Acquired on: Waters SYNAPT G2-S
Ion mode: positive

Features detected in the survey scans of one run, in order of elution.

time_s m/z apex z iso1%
33 144.993 4.7e3 - -
37 170.093 1.9e5 - -
37 164.922 6.2e4 - -
37 130.087 1.5e4 - -
42 144.103 5.1e6 1 8
42 166.085 6.2e5 - -
42 182.058 3.8e5 - -
45 114.067 3.9e5 - -
45 138.056 4.4e4 - -
45 160.098 2.9e4 1 7
45 212.104 2.8e4 - -
45 252.973 1.7e4 - -
45 100.077 1.5e4 - -
45 132.078 1.2e4 - -
45 126.092 9.8e3 - -
45 124.088 9.5e3 - -
45 189.124 6.1e3 - -
45 116.108 5.4e3 - -
45 116.071 5.4e3 - -
45 268.947 4.6e3 - -
45 274.955 4.3e3 - -
50 241.155 1.3e5 1 12
50 236.999 1.9e4 - -
50 153.067 1.6e4 - -
50 187.058 1.0e4 - -
50 343.064 7.3e3 - -
50 158.118 6.6e3 - -
50 144.066 5.8e3 - -
50 112.076 5.0e3 - -
50 128.071 4.7e3 - -
54 215.017 1.2e5 1 6
54 169.036 3.5e4 - -
54 137.047 1.9e4 - -
54 150.078 1.3e4 1 14
54 423.009 8.8e3 - -
54 181.073 8.7e3 - -
54 142.087 8.5e3 - -
54 288.145 7.2e3 - -
54 469.105 5.2e3 - -
54 124.076 5.1e3 - -
54 393.984 4.8e3 - -
54 232.064 4.4e3 - -
57 166.073 5.8e5 1 6
57 262.165 7.9e4 1 11
57 149.047 3.5e4 - -
57 152.071 2.2e4 - -
57 124.051 1.5e4 - -
57 168.064 1.4e4 - -
57 110.061 1.1e4 - -
57 153.041 7.2e3 - -
62 146.082 4.2e4 - -
62 231.146 3.5e4 - -
62 152.033 3.5e4 - -
62 344.059 3.0e4 - -
62 262.129 1.9e4 - -
62 136.076 1.7e4 - -
62 242.046 1.4e4 - -
62 130.051 1.4e4 - -
62 182.082 1.1e4 1 11
62 165.055 1.0e4 - -
62 119.050 8.8e3 - -
62 123.045 8.6e3 - -
62 220.120 7.7e3 - -
62 147.046 5.9e3 - -
62 215.140 5.8e3 - -
62 210.077 4.6e3 - -
66 160.109 1.4e5 1 6
66 151.062 2.7e4 - -
66 101.061 1.3e4 - -
66 122.097 1.2e4 - -
66 245.150 9.3e3 1 13
66 204.135 7.6e3 - -
66 275.110 6.5e3 - -
66 262.038 5.7e3 - -
66 216.033 5.6e3 - -
66 385.129 5.5e3 - -
66 132.066 4.7e3 - -
66 303.070 4.4e3 - -
71 239.101 4.4e4 - -
71 211.072 3.1e4 - -
71 100.076 1.2e4 - -
71 305.086 1.0e4 1 13
71 165.067 5.1e3 - -
71 112.051 4.7e3 - -
74 247.129 6.1e4 - -
74 170.093 5.8e4 1 6
74 118.087 2.5e4 - -
74 245.161 2.5e4 - -
74 413.124 1.3e4 1 22
74 269.111 1.3e4 - -
74 230.103 1.2e4 - -
74 325.054 9.8e3 - -
74 184.098 7.0e3 - -
74 142.098 6.4e3 - -
74 201.074 6.1e3 - -
79 154.051 6.7e4 - -
79 136.040 3.9e4 - -
79 353.084 8.4e3 - -
79 144.066 7.9e3 - -
79 175.048 5.3e3 - -
79 354.130 5.2e3 - -
79 539.195 4.7e3 - -
79 267.134 4.5e3 - -
82 153.067 2.9e5 1 7
82 174.124 1.4e5 1 8
82 114.067 4.5e4 - -
82 173.079 4.1e4 - -
82 343.064 2.3e4 - -
82 261.099 1.2e4 1 15
82 389.132 8.5e3 - -
82 341.048 5.1e3 - -
82 300.052 4.4e3 1 31
86 276.145 3.5e4 1 13
86 203.082 3.1e4 1 13
86 182.068 2.4e4 - -
86 166.051 2.2e4 - -
86 221.093 1.6e4 - -
86 184.061 1.4e4 1 10
86 379.087 1.4e4 - -
86 175.087 1.3e4 1 11
86 130.066 1.0e4 - -
86 148.040 8.5e3 - -
86 140.082 7.9e3 - -
86 157.077 7.2e3 - -
86 158.061 5.8e3 - -
91 253.116 5.6e4 - -
91 136.063 4.5e4 - -
91 268.105 3.9e4 - -
91 260.150 1.6e4 - -
91 126.092 1.3e4 - -
91 407.116 1.2e4 - -
91 218.139 1.1e4 - -
91 232.064 9.0e3 - -
91 311.074 6.7e3 - -
91 121.066 4.5e3 - -
94 286.129 1.4e4 - -
94 124.051 1.2e4 - -
94 122.025 7.4e3 - -
94 160.076 4.4e3 - -
99 262.165 1.2e5 - -
99 152.033 1.5e4 - -
99 150.092 1.5e4 - -
99 307.123 1.5e4 - -
99 249.085 1.3e4 - -
99 227.103 1.2e4 - -
99 275.110 9.6e3 - -
99 226.069 7.8e3 - -
99 151.076 5.4e3 - -
99 242.046 5.4e3 - -
99 238.070 4.8e3 - -
102 167.057 5.8e5 - -
102 367.150 3.6e5 - -
102 166.073 2.9e5 - -
102 290.160 1.4e5 - -
102 303.096 6.1e4 - -
102 110.036 5.5e4 - -
102 239.101 3.1e4 - -
102 247.108 3.0e4 1 15
102 231.084 1.8e4 - -
102 288.144 1.5e4 - -
102 230.081 1.3e4 - -
102 223.107 1.2e4 - -
102 245.150 1.1e4 - -
102 375.224 7.9e3 - -
102 254.102 7.1e3 - -
102 156.079 6.9e3 - -
102 271.075 6.6e3 - -
102 182.118 5.8e3 - -
102 229.069 5.4e3 - -
102 213.074 5.1e3 - -
102 201.074 4.8e3 - -
102 130.087 4.7e3 - -
107 242.100 1.7e5 - -
107 302.160 1.0e5 - -
107 256.118 6.0e4 - -
107 327.069 5.3e4 - -
107 401.142 4.3e4 - -
107 171.064 2.9e4 - -
107 184.097 2.8e4 - -
107 166.087 2.7e4 - -
107 181.098 2.6e4 - -
107 282.119 2.1e4 - -
107 103.055 1.8e4 - -
107 199.108 1.2e4 - -
107 129.055 1.2e4 - -
107 107.050 1.1e4 - -
107 366.177 1.1e4 - -
107 331.099 7.8e3 - -
107 311.122 7.0e3 - -
107 224.091 6.5e3 - -
107 180.103 6.0e3 - -
107 165.066 4.6e3 - -
111 121.029 1.8e5 - -
111 181.073 1.6e5 - -
111 279.134 7.5e4 - -
111 247.129 6.5e4 - -
111 218.043 4.9e4 - -
111 201.124 3.4e4 - -
111 199.022 2.6e4 - -
111 240.124 2.1e4 - -
